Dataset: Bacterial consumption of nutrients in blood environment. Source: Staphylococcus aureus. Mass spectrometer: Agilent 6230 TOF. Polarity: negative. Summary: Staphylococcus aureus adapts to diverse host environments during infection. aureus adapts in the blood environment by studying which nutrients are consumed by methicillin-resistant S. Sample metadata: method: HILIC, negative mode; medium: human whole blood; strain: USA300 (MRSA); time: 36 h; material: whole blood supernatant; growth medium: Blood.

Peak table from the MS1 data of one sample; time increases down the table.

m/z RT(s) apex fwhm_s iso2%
136.987 388 7.1e3 23 -
594.843 389 8.3e3 39 -
674.860 389 6.9e3 33 -
952.791 389 6.9e3 24 -
706.847 390 1.1e4 20 -
1096.754 390 9.8e3 23 -
884.801 390 9.7e3 21 -
1020.776 390 7.3e3 22 -
1028.768 391 1.2e4 27 27
918.804 391 8.7e3 60 -
994.755 391 6.7e3 49 -
816.816 392 9.8e3 22 -
1130.743 392 6.8e3 26 -
960.781 393 1.5e4 29 -
526.857 393 7.9e3 40 -
198.013 393 7.2e3 18 -
606.871 393 7.0e3 44 -
458.871 393 7.0e3 47 -
926.782 394 7.3e3 17 -
748.826 395 8.9e3 34 -
1180.723 395 7.2e3 30 -
934.775 396 8.2e3 37 -
825.810 397 8.0e3 35 -
858.790 397 7.9e3 27 -
690.832 397 7.4e3 39 -
1104.738 397 7.1e3 44 -
900.774 397 6.7e3 40 -
643.414 398 1.0e4 118 -
866.789 398 9.5e3 38 -
680.838 398 9.3e3 37 -
1002.761 398 7.8e3 35 -
842.803 398 6.6e3 10 -
892.793 399 1.8e4 37 -
756.818 400 3.0e4 44 -
1112.729 400 8.2e3 38 -
730.815 401 1.1e4 51 -
689.836 401 8.0e3 45 -
538.884 401 7.0e3 46 -
469.903 401 6.6e3 50 -
1021.659 402 1.2e4 14 -
